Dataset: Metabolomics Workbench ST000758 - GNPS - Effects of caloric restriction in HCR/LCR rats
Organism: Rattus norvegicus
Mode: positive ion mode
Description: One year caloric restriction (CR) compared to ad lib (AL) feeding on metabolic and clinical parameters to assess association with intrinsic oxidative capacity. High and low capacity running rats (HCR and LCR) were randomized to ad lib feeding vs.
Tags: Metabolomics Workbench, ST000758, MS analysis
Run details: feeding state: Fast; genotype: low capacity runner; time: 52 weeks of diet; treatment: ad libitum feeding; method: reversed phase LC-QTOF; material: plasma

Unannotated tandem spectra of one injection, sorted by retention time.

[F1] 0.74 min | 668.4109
194.152 <25>
236.199 <20>
254.211 <100>
415.210 <17>
432.236 <6>
453.174 <4>
650.395 <15>
668.409 <59>

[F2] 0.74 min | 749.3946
453.165 <100>
454.169 <6>
455.166 <14>
749.390 <39>

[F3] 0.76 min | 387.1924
83.051 <5>
175.014 <43>
231.079 <7>
275.066 <11>
313.121 <10>
314.123 <38>
331.129 <100>
370.182 <57>
387.192 <95>

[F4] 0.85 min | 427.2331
59.063 <32>
221.138 <2>
313.124 <2>
327.204 <2>
349.222 <2>
409.223 <3>
410.316 <8>
410.330 <2>
427.234 <100>

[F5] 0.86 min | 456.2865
59.063 <4>
88.113 <59>
149.022 <3>
322.202 <4>
336.197 <3>
342.195 <2>
403.324 <4>
421.275 <3>
439.323 <4>
456.286 <100>

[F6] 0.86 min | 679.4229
337.026 <9>
341.179 <70>
359.194 <100>
377.196 <5>
393.088 <14>
449.157 <10>
453.152 <4>
453.170 <11>
661.410 <25>
679.424 <45>

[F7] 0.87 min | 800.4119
119.085 <9>
281.138 <6>
313.119 <11>
369.182 <51>
386.211 <27>
415.212 <100>
432.239 <28>
453.162 <4>
454.169 <5>
800.415 <20>

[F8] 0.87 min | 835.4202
421.218 <100>
437.195 <22>
775.403 <5>
835.419 <41>

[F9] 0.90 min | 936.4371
119.085 <7>
281.140 <7>
393.081 <6>
415.211 <100>
432.236 <28>
449.147 <50>
505.206 <5>
522.238 <20>
919.409 <5>
936.442 <47>

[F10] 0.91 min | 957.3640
416.219 <5>
453.168 <100>
487.106 <4>
543.168 <12>
957.373 <24>

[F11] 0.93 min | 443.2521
59.062 <34>
119.085 <20>
147.116 <15>
323.212 <7>
339.000 <7>
365.177 <67>
367.185 <5>
381.168 <5>
381.187 <5>
383.184 <44>
383.208 <3>
398.215 <5>
408.242 <5>
408.309 <3>
443.253 <100>

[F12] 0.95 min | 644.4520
230.247 <100>
644.445 <40>

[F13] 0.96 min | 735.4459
230.248 <29>
231.251 <17>
321.247 <9>
407.184 <6>
415.214 <4>
421.195 <6>
423.159 <8>
437.148 <5>
437.192 <100>
438.195 <5>
675.182 <4>
735.443 <42>

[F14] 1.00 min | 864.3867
163.076 <33>
343.153 <36>
360.183 <31>
393.083 <15>
449.149 <100>
466.172 <9>
468.307 <30>
505.212 <19>
522.237 <45>
864.392 <30>

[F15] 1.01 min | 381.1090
55.056 <1>
59.066 <1>
154.932 <4>
172.942 <9>
186.124 <1>
196.129 <2>
196.946 <2>
210.189 <1>
214.948 <7>
214.960 <1>
214.990 <1>
216.957 <3>
240.985 <2>
260.957 <11>
276.976 <1>
278.965 <4>
321.222 <3>
363.270 <1>
364.308 <4>
381.108 <100>

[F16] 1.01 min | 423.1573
83.051 <1>
88.114 <1>
172.941 <1>
175.013 <2>
176.018 <1>
198.975 <2>
223.120 <2>
293.032 <2>
345.203 <3>
349.096 <3>
350.099 <10>
363.216 <4>
388.325 <1>
405.276 <2>
406.160 <18>
423.157 <100>

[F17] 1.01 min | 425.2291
59.063 <4>
88.115 <3>
97.031 <5>
119.085 <18>
133.065 <32>
157.099 <2>
159.108 <2>
159.119 <10>
165.087 <2>
172.977 <11>
187.112 <36>
232.998 <8>
233.020 <8>
239.154 <6>
240.147 <17>
275.157 <3>
295.035 <12>
351.094 <17>
352.094 <37>
352.107 <7>
365.163 <17>
408.156 <55>
408.345 <55>
425.230 <100>

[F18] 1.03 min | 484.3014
88.114 <30>
89.060 <6>
100.114 <1>
133.084 <11>
177.112 <7>
209.149 <5>
228.116 <3>
263.123 <3>
327.202 <24>
337.240 <2>
346.211 <12>
358.208 <2>
424.141 <9>
424.234 <9>
449.363 <8>
466.330 <2>
467.356 <17>
467.388 <2>
484.303 <100>

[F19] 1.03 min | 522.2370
260.991 <5>
337.023 <11>
393.085 <41>
449.148 <100>
505.215 <11>
522.236 <16>

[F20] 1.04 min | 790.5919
115.073 <1>
117.091 <3>
173.125 <1>
175.133 <4>
233.176 <7>
291.215 <1>
392.352 <1>
407.292 <4>
421.151 <1>
436.170 <1>
465.341 <3>
523.395 <1>
773.551 <11>
773.579 <6>
790.590 <100>

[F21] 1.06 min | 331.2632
91.055 <72>
92.059 <39>
105.069 <4>
119.087 <5>
131.087 <5>
149.023 <92>
150.027 <67>
205.085 <21>
206.089 <29>
240.075 <12>
267.198 <5>
295.228 <5>
313.147 <4>
314.146 <100>
331.261 <81>

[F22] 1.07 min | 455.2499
59.063 <100>
149.022 <40>
317.180 <29>
335.189 <95>
360.267 <47>
402.351 <17>

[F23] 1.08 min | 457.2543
59.063 <15>
88.110 <17>
89.118 <9>
119.088 <15>
161.134 <29>
287.280 <6>
337.206 <100>
355.208 <32>
355.226 <5>
397.220 <18>
397.242 <16>
397.290 <13>
423.247 <8>
440.336 <6>
457.255 <51>

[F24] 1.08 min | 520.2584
184.074 <8>
217.096 <8>
447.169 <15>
503.234 <100>
520.259 <11>

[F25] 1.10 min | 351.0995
124.113 <1>
133.069 <2>
149.025 <3>
193.069 <5>
201.128 <1>
259.073 <1>
277.089 <14>
319.224 <6>
333.290 <6>
334.261 <1>
351.099 <100>

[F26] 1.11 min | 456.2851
59.062 <7>
59.070 <2>
60.064 <1>
88.083 <1>
88.113 <22>
119.079 <1>
135.082 <1>
156.138 <10>
277.213 <3>
337.194 <1>
396.241 <4>
397.197 <6>
439.333 <3>
456.288 <100>

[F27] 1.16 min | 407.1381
59.064 <3>
88.115 <1>
123.081 <1>
149.021 <2>
198.989 <1>
222.879 <3>
223.064 <3>
226.918 <2>
277.076 <3>
286.970 <6>
286.981 <2>
295.035 <1>
346.975 <2>
347.242 <1>
351.087 <8>
351.116 <2>
389.245 <7>
389.337 <3>
390.105 <2>
390.239 <6>
407.138 <100>

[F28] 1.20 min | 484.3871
71.088 <5>
86.100 <7>
88.113 <26>
89.062 <8>
133.086 <20>
184.073 <47>
185.079 <34>
186.079 <29>
221.135 <8>
273.244 <10>
283.049 <9>
327.200 <39>
364.146 <8>
411.105 <5>
466.317 <11>
467.158 <23>
467.328 <9>
467.356 <100>

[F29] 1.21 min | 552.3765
104.107 <4>
184.073 <13>
274.273 <10>
476.315 <5>
494.320 <100>
552.369 <18>

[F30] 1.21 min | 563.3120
59.061 <1>
104.108 <7>
184.066 <1>
184.074 <3>
192.957 <1>
240.096 <6>
240.107 <1>
242.901 <1>
343.197 <4>
361.278 <1>
367.187 <1>
398.996 <1>
399.237 <2>
423.217 <2>
443.192 <2>
445.178 <2>
455.166 <1>
466.384 <1>
479.191 <4>
483.416 <2>
503.200 <4>
526.259 <1>
526.332 <6>
528.283 <2>
533.772 <5>
561.485 <1>
563.312 <100>

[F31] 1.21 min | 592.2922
104.108 <5>
162.943 <2>
184.074 <1>
236.983 <1>
282.036 <1>
293.185 <1>
296.053 <1>
377.086 <1>
387.280 <1>
417.172 <5>
429.162 <2>
435.190 <1>
447.187 <1>
473.176 <1>
473.202 <1>
476.245 <6>
532.263 <12>
533.252 <13>
562.306 <2>
575.251 <3>
582.300 <1>
590.421 <1>
590.437 <1>
592.291 <100>

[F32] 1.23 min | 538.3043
86.098 <3>
104.108 <9>
124.999 <2>
147.067 <1>
162.947 <5>
184.073 <14>
240.099 <4>
296.064 <1>
311.251 <5>
312.260 <1>
343.186 <1>
343.193 <3>
417.157 <3>
451.151 <3>
463.206 <3>
476.241 <4>
476.316 <5>
479.175 <3>
505.108 <2>
508.759 <3>
521.236 <13>
526.255 <5>
526.331 <10>
532.267 <3>
538.306 <100>

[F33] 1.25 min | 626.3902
184.073 <11>
550.327 <7>
568.337 <100>
626.391 <9>

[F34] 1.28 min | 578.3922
184.074 <15>
502.327 <6>
520.338 <100>
578.392 <10>

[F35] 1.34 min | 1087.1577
184.074 <3>
520.340 <5>
526.332 <3>
542.321 <2>
544.338 <44>
558.352 <2>
566.322 <2>
567.327 <2>
568.336 <5>
647.436 <3>
1064.659 <2>
1085.640 <3>
1087.154 <100>

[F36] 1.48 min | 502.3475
131.008 <1>
291.231 <2>
313.274 <14>
319.281 <4>
359.207 <3>
361.274 <1>
443.271 <26>
485.346 <9>
502.347 <100>

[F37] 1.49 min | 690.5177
89.061 <2>
104.107 <1>
133.086 <4>
134.090 <1>
177.112 <2>
178.120 <1>
179.115 <1>
184.073 <7>
265.163 <1>
353.226 <1>
443.275 <1>
459.242 <1>
496.338 <9>
502.346 <4>
503.305 <2>
504.310 <6>
505.312 <11>
507.336 <1>
518.318 <8>
546.283 <1>
570.271 <4>
592.333 <1>
594.304 <2>
594.318 <2>
599.258 <1>
631.307 <1>
631.350 <1>
655.306 <2>
673.305 <1>
673.330 <1>
673.493 <2>
690.525 <100>

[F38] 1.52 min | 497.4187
86.098 <4>
104.108 <11>
125.000 <7>
184.074 <100>
185.077 <41>
314.278 <5>
479.332 <30>

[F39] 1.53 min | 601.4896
89.061 <15>
133.086 <30>
134.091 <8>
177.113 <18>
178.117 <6>
221.140 <4>
371.230 <4>
372.234 <5>
415.254 <67>
416.256 <100>
584.446 <17>
599.542 <4>

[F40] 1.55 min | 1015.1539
104.108 <6>
184.066 <5>
459.245 <22>
460.239 <5>
460.261 <11>
496.336 <11>
496.355 <5>
518.319 <66>
519.322 <73>
520.331 <19>
991.660 <9>
992.692 <7>
1015.157 <100>
